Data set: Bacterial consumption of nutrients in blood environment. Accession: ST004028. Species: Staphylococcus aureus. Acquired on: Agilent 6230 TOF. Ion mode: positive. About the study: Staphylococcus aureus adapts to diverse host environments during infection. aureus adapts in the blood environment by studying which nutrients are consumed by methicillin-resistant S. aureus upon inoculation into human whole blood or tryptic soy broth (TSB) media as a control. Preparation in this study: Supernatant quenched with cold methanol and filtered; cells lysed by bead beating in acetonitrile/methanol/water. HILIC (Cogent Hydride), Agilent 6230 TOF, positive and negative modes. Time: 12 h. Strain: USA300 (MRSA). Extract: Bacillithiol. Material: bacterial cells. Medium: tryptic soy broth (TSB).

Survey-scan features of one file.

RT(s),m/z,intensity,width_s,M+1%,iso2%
1226,112.060,5.7e3,33,-,-
1230,144.118,7.6e3,4,-,-
1231,399.249,5.9e3,42,-,-
1233,279.073,9.2e3,66,-,-
1239,83.051,1.6e4,122,-,-
1241,209.078,6.4e3,11,-,-
1243,245.057,6.7e3,21,-,-
1249,178.136,7.5e3,22,-,-
1251,193.157,5.7e3,96,-,-
1252,103.091,2.4e4,506,-,-
1255,305.121,6.9e3,15,-,-
1255,204.017,5.6e3,4,-,-
1256,209.085,6.8e3,11,-,-
1257,245.054,6.4e3,9,-,-
1257,191.053,6.0e3,118,-,-
1257,285.087,6.0e3,9,-,-
1260,150.126,7.2e3,118,-,-
1261,217.016,5.8e3,42,-,-
1264,103.124,1.0e4,23,-,-
1267,177.091,9.7e3,8,-,-
1275,245.060,6.2e3,8,-,-
1277,247.092,5.8e3,7,-,-
1277,195.115,5.7e3,9,-,-
1281,177.092,9.9e3,75,-,-
1283,305.122,6.8e3,7,-,-
1283,195.120,6.3e3,6,-,-
1287,245.058,6.5e3,17,-,-
1287,120.068,5.9e3,7,-,-
1289,399.254,5.6e3,14,-,-
1290,217.014,6.0e3,21,-,-
1290,209.087,5.7e3,7,-,-
1291,84.040,5.5e3,73,-,-
1292,178.134,8.8e3,47,-,-
1292,195.117,6.4e3,14,-,-
1293,285.088,6.4e3,25,-,-
1295,209.078,6.5e3,20,-,-
1296,305.123,7.4e3,15,-,-
1297,221.119,7.1e3,64,-,-
1298,242.093,1.5e4,26,-,-
1301,285.090,6.9e3,103,-,-
1303,245.053,7.4e3,10,-,-
1304,209.085,5.8e3,14,-,-
1306,221.118,6.3e3,13,-,-
1307,195.115,6.1e3,21,-,-
1311,243.057,7.9e3,130,-,-
1311,227.126,6.6e3,8,-,-
1312,178.135,7.9e3,10,-,-
1313,195.119,6.4e3,8,-,-
1314,242.096,1.4e4,5,-,-
1315,184.089,9.2e3,9,-,-
1315,144.120,8.5e3,135,-,-
1316,178.132,8.5e3,8,-,-
1318,279.073,8.8e3,94,-,-
1318,209.080,6.1e3,13,-,-
1319,243.116,7.2e3,9,-,-
1320,103.123,1.1e4,30,-,-
1320,245.058,7.2e3,19,-,-
1320,360.169,6.3e3,78,-,-
1321,500.694,6.9e3,17,-,-
1322,120.068,7.0e3,30,-,-
1328,112.060,5.9e3,62,-,-
1332,305.122,6.6e3,13,-,-
1333,195.119,7.0e3,14,-,-
1335,247.094,6.6e3,296,-,-
1338,178.134,8.4e3,17,-,-
1340,184.094,1.2e4,131,-,-
1340,150.127,7.0e3,24,-,-
1343,177.092,1.1e4,146,-,-
1343,184.091,1.0e4,9,-,-
1344,500.695,8.2e3,12,-,-
1345,120.068,7.1e3,24,-,-
1349,209.083,6.5e3,9,-,-
1353,242.092,1.5e4,25,-,-
1353,221.119,6.7e3,60,-,-
1354,242.094,1.4e4,13,-,-
1356,360.166,6.4e3,22,-,-
1356,209.079,5.7e3,15,-,-
1358,156.075,6.2e3,9,-,-
1359,184.094,1.1e4,40,-,-
1359,112.059,5.7e3,64,-,-
1360,209.084,6.3e3,18,-,-
1365,195.118,6.3e3,15,-,-
1366,224.096,6.8e3,14,-,-
1367,235.145,5.6e3,13,-,-
1369,285.091,6.8e3,22,-,-
1369,245.055,6.7e3,40,-,-
1374,242.095,1.5e4,17,-,-
1375,217.014,6.0e3,42,-,-
1376,91.073,9.0e3,282,-,-
1376,245.061,6.3e3,6,-,-
1377,305.128,8.0e3,74,-,-
1381,221.121,6.9e3,33,-,-
1384,120.068,6.2e3,15,-,-
1385,224.095,5.8e3,18,-,-
1387,305.123,7.2e3,15,-,-
1388,242.091,1.4e4,10,-,-
1388,209.083,5.9e3,10,-,-
1390,184.091,9.5e3,5,-,-
1398,178.134,9.7e3,64,-,-
1398,285.092,6.3e3,7,-,-
1398,217.019,5.8e3,11,-,-
1401,221.119,6.7e3,8,-,-
1403,500.694,8.5e3,17,-,-
1405,279.072,8.8e3,21,-,-
1405,217.012,6.1e3,20,-,-
1409,209.078,5.9e3,9,-,-
1410,305.129,6.9e3,24,-,-
1415,195.119,7.2e3,22,-,-
1418,243.056,7.1e3,10,-,-
1432,224.106,5.9e3,13,-,-
